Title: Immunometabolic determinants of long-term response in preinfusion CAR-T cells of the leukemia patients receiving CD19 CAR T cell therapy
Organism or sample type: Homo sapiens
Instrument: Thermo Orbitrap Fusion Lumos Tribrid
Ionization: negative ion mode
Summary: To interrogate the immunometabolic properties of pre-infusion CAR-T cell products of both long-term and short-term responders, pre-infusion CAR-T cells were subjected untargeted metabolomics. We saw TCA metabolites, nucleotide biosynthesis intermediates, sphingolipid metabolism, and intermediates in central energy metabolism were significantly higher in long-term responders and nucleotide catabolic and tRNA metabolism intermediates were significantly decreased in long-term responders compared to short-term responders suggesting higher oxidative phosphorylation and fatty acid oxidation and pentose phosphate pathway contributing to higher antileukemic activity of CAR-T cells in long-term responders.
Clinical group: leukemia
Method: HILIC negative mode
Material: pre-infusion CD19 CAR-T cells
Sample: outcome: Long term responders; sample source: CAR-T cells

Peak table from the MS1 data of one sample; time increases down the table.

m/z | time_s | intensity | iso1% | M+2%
201.6826 | 564 | 4.4e4 | - | -
216.9093 | 564 | 4.3e4 | - | -
238.9008 | 564 | 3.5e4 | - | -
98.9644 | 564 | 2.8e4 | - | -
336.8776 | 564 | 2.5e4 | - | -
111.0201 | 565 | 2.3e5 | - | -
242.0799 | 565 | 5.4e4 | - | -
354.0613 | 565 | 4.8e4 | - | -
202.0575 | 565 | 4.4e4 | - | -
90.0197 | 565 | 2.5e4 | - | -
175.0248 | 565 | 1.2e5 | - | -
99.0088 | 565 | 9.7e4 | - | -
133.0143 | 566 | 2.7e5 | - | -
73.0295 | 566 | 2.6e5 | 3 | -
112.9993 | 566 | 1.8e5 | - | -
88.0041 | 566 | 1.5e5 | - | -
131.0351 | 566 | 5.3e4 | - | -
202.0902 | 566 | 2.3e5 | - | -
85.0044 | 566 | 2.0e5 | - | -
121.0445 | 566 | 9.9e4 | - | -
202.0994 | 566 | 7.2e4 | - | -
114.0277 | 567 | 1.3e5 | - | -
113.0214 | 567 | 1.1e5 | - | -
121.0296 | 567 | 1.1e5 | - | -
260.9757 | 567 | 4.6e4 | - | -
195.0344 | 567 | 2.8e4 | - | -
282.9578 | 567 | 2.5e4 | - | -
111.0201 | 567 | 2.0e5 | - | -
124.1220 | 567 | 1.1e5 | - | -
91.0302 | 567 | 1.0e5 | - | -
140.0118 | 567 | 9.3e4 | - | -
119.0170 | 567 | 6.8e4 | - | -
129.0558 | 568 | 8.0e4 | - | -
338.0665 | 568 | 3.2e4 | - | -
455.0810 | 568 | 2.5e4 | - | -
88.0040 | 569 | 1.5e5 | - | -
99.0088 | 569 | 7.3e4 | - | -
117.0231 | 569 | 3.0e4 | - | -
91.0302 | 570 | 8.8e4 | - | -
112.9993 | 571 | 1.8e5 | - | -
101.0245 | 571 | 9.0e4 | - | -
113.0214 | 571 | 1.0e5 | - | -
201.6859 | 571 | 3.4e4 | - | -
88.0041 | 572 | 1.6e5 | - | -
100.0040 | 572 | 7.9e4 | - | -
128.0354 | 572 | 1.1e5 | - | -
99.0088 | 572 | 7.7e4 | - | -
119.0170 | 572 | 7.2e4 | - | -
112.9993 | 574 | 1.7e5 | - | -
115.0401 | 574 | 1.1e5 | - | -
91.0302 | 574 | 8.4e4 | - | -
202.0898 | 575 | 2.1e5 | - | -
88.0040 | 575 | 1.5e5 | - | -
202.4748 | 575 | 4.9e4 | - | -
101.0244 | 576 | 8.4e4 | - | -
131.0350 | 576 | 4.6e4 | - | -
96.9724 | 576 | 4.2e4 | - | -
111.0200 | 579 | 1.9e5 | - | -
112.9993 | 579 | 1.5e5 | - | -
121.0295 | 579 | 1.1e5 | - | -
113.0214 | 579 | 1.0e5 | - | -
99.0088 | 579 | 1.0e5 | - | -
75.0107 | 579 | 2.6e4 | - | -
96.9602 | 581 | 1.2e5 | - | -
201.6828 | 581 | 2.9e4 | - | -
114.0277 | 582 | 9.7e4 | - | -
112.9993 | 582 | 1.4e5 | - | -
112.0152 | 582 | 5.2e4 | - | -
100.0040 | 583 | 7.5e4 | - | -
115.0401 | 584 | 8.8e4 | - | -
101.0244 | 585 | 8.5e4 | - | -
99.0088 | 585 | 6.7e4 | - | -
202.0559 | 585 | 5.0e4 | - | -
111.0201 | 585 | 2.1e5 | - | -
112.9993 | 585 | 1.6e5 | - | -
88.0040 | 585 | 1.5e5 | - | -
128.0354 | 585 | 1.0e5 | 9 | -
114.0276 | 585 | 9.7e4 | - | -
113.0214 | 585 | 7.4e4 | - | -
98.0247 | 586 | 1.3e5 | - | -
115.0401 | 586 | 1.0e5 | - | -
85.0043 | 587 | 1.7e5 | - | -
114.0197 | 587 | 8.2e4 | - | -
111.0200 | 590 | 1.9e5 | - | -
85.0043 | 590 | 1.5e5 | - | -
88.0040 | 590 | 1.2e5 | - | -
101.0244 | 590 | 7.2e4 | 11 | -
91.0301 | 591 | 7.3e4 | - | -
124.1219 | 591 | 8.8e4 | - | -
98.0247 | 593 | 2.3e5 | 4 | -
112.9993 | 593 | 1.6e5 | - | -
88.0040 | 593 | 1.5e5 | - | -
72.9931 | 593 | 1.4e5 | - | -
115.0401 | 593 | 1.1e5 | 8 | -
116.0254 | 593 | 9.7e4 | - | -
100.0040 | 593 | 9.2e4 | - | -
101.0244 | 593 | 8.6e4 | 9 | -
201.6857 | 593 | 6.5e4 | - | -
99.0088 | 593 | 6.3e4 | - | -
202.4758 | 593 | 4.6e4 | - | -
